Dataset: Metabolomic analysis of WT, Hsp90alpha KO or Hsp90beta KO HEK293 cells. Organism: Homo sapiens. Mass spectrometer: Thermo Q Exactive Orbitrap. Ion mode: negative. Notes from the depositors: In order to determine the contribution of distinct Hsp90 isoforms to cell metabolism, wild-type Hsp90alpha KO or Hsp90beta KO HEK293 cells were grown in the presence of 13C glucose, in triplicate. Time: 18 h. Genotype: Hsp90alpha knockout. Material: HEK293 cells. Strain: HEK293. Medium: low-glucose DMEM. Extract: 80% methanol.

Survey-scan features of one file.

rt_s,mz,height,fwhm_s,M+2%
389,262.023,3.4e4,11,-
389,300.013,3.3e4,12,-
389,367.106,3.1e4,7,-
391,75.009,4.0e5,6,-
391,427.118,9.9e4,12,-
391,509.121,9.7e4,14,-
391,260.059,5.2e4,11,-
391,352.039,5.2e4,15,-
391,284.030,4.3e4,19,-
392,155.002,2.0e5,5,-
392,306.083,1.5e5,19,15
393,252.088,3.4e4,9,-
394,129.019,2.2e5,254,-
394,201.088,1.4e5,16,-
394,235.072,4.2e4,16,-
394,213.346,4.1e4,7,-
394,164.059,4.0e4,12,-
394,155.035,4.0e4,57,-
396,204.098,5.2e4,15,-
396,274.069,3.9e4,10,-
397,130.051,1.6e5,6,-
397,130.061,4.6e4,54,-
397,203.095,3.8e4,10,-
397,213.077,3.8e4,11,-
397,318.151,3.7e4,10,-
398,75.009,4.1e5,13,-
398,169.012,9.2e4,16,-
398,434.214,5.9e4,13,-
398,105.664,5.7e4,5,-
398,172.022,5.4e4,12,-
398,217.108,3.9e4,13,-
398,149.035,3.1e4,21,-
399,130.069,4.1e4,14,-
399,377.156,4.0e4,11,-
399,244.998,3.7e4,8,-
400,110.976,1.1e5,12,-
400,399.151,8.1e4,12,-
400,176.039,6.3e4,21,-
400,193.096,6.0e4,13,-
400,475.137,5.8e4,8,-
400,393.134,5.6e4,13,-
400,202.072,5.0e4,21,-
400,202.108,4.7e4,16,-
400,158.910,3.9e4,12,-
400,243.095,3.8e4,6,-
402,188.046,2.5e5,13,-
402,130.128,1.2e5,8,-
402,214.070,1.0e5,14,-
402,130.077,1.0e5,13,-
402,135.066,3.6e4,11,-
402,146.028,3.4e4,15,-
402,142.026,3.4e4,18,-
402,190.018,3.1e4,7,-
403,130.081,2.8e5,13,-
403,170.080,2.8e5,16,-
403,317.148,2.5e5,12,-
403,365.167,1.4e5,10,-
403,441.153,9.9e4,14,-
403,158.118,7.9e4,16,-
403,190.043,6.9e4,13,-
403,196.061,3.6e4,17,-
403,186.077,3.5e4,10,-
404,132.093,4.0e5,8,-
404,130.094,2.8e5,14,-
404,130.104,1.0e5,8,-
404,270.049,6.2e4,10,-
404,261.182,5.7e4,8,-
404,264.032,5.5e4,14,-
404,139.017,5.3e4,54,-
404,346.035,5.0e4,16,-
404,356.792,3.9e4,8,-
404,163.072,3.7e4,8,-
404,425.175,3.6e4,8,-
404,334.086,3.3e4,11,-
405,131.084,3.4e5,17,-
405,130.095,1.8e5,13,-
405,130.126,1.7e5,14,-
405,130.048,1.7e5,10,-
405,359.150,1.5e5,11,-
405,183.044,1.1e5,12,-
405,180.034,1.0e5,12,-
405,189.034,9.2e4,12,-
405,215.065,4.6e4,16,-
405,285.089,4.5e4,8,-
405,318.054,3.6e4,10,-
405,356.798,3.3e4,8,-
405,133.041,3.2e4,22,-
406,198.074,1.2e5,37,-
406,226.075,6.7e4,17,-
406,153.994,4.8e4,12,-
406,122.022,4.6e4,95,-
406,299.137,4.3e4,10,-
406,344.132,3.2e4,11,-
408,252.083,1.1e5,14,-
408,160.061,9.1e4,16,-
408,189.971,5.9e4,8,-
408,185.057,5.3e4,15,-
408,133.095,4.8e4,11,-
409,214.015,1.9e5,12,-
409,247.166,1.1e5,17,-
409,134.008,1.1e5,13,-
409,184.098,1.0e5,16,-
409,290.001,6.0e4,8,-
409,177.096,4.6e4,12,-
409,225.098,4.5e4,10,-
409,173.093,4.3e4,11,-
409,235.997,4.3e4,7,-
409,201.053,4.0e4,11,-
409,296.018,3.6e4,7,-
409,140.010,3.4e4,6,-
409,181.062,3.1e4,13,-
410,156.965,4.3e4,5,-
410,274.962,3.7e4,7,-
411,111.020,2.5e5,14,-
411,219.087,6.0e4,16,-
411,194.057,3.4e4,10,-
413,207.077,6.9e4,15,-
413,190.051,6.0e4,19,-
413,373.105,4.3e4,7,-
413,142.996,3.7e4,13,-
414,219.101,1.0e5,7,-
414,919.576,3.6e4,10,-
414,381.009,3.2e4,7,-
414,163.051,3.1e4,8,-
415,155.002,2.0e5,7,-
415,130.042,1.2e5,16,-
415,240.085,9.1e4,12,-
415,165.019,3.8e4,61,-
415,382.097,3.6e4,21,-
416,144.030,2.8e5,7,-
416,272.090,7.1e4,14,-
416,338.062,6.2e4,14,-
416,481.177,4.6e4,10,-
416,160.007,3.9e4,10,-
416,334.021,3.9e4,13,-
416,153.457,3.7e4,6,-
416,269.054,3.6e4,12,-
416,278.771,3.3e4,5,-
417,303.081,2.7e5,12,-
417,218.094,2.4e5,17,-
417,376.092,1.8e5,16,-
417,358.065,1.0e5,22,-
417,458.096,7.3e4,21,-
417,316.071,7.1e4,17,-
417,700.297,5.3e4,5,-
417,429.191,5.3e4,11,-
417,98.637,4.6e4,7,-
417,218.018,4.3e4,13,-
417,156.812,4.2e4,6,-
417,519.151,4.2e4,8,-
417,475.169,3.7e4,8,-
417,486.183,3.7e4,7,-
417,171.041,3.2e4,12,-
419,267.073,3.9e5,16,10
419,316.080,1.6e5,14,-
419,541.199,1.2e5,12,-
419,133.050,1.1e5,17,-
419,318.028,8.4e4,12,-
419,535.182,7.3e4,10,-
419,286.091,6.9e4,11,-
419,75.014,5.7e4,7,-
419,404.091,4.7e4,10,-
419,189.030,4.1e4,8,-
420,146.082,2.2e5,14,-
420,219.101,1.5e5,11,-
420,517.154,8.7e4,11,-
420,452.171,5.7e4,14,-
420,431.188,5.1e4,7,-
420,298.044,4.2e4,13,-
420,71.050,4.1e4,11,-
420,334.207,3.8e4,10,-
420,252.065,3.8e4,14,-
420,149.036,3.3e4,6,-
420,98.638,3.2e4,11,-
421,88.040,3.5e5,14,-
421,382.109,3.4e5,18,-
421,363.141,1.2e5,10,-
421,86.308,1.1e5,12,-
421,322.088,1.1e5,16,-
421,529.169,5.8e4,13,-
421,95.279,4.3e4,14,-
421,352.048,4.1e4,13,-
422,155.002,2.3e5,12,-
422,371.179,2.0e5,13,-
422,130.042,1.2e5,5,-
422,453.183,7.2e4,11,-
422,627.230,7.1e4,7,-
422,447.167,6.6e4,12,-
422,119.039,6.0e4,40,-
422,270.084,4.6e4,13,-
423,116.072,4.2e5,7,-
423,343.172,1.1e5,11,-
423,365.167,1.1e5,11,-
423,441.153,9.7e4,14,-
423,464.112,6.1e4,19,-
423,349.076,4.0e4,27,-
423,156.012,3.6e4,6,-
425,283.164,4.1e5,13,-
425,294.093,2.5e5,16,-
425,213.094,1.3e5,17,-
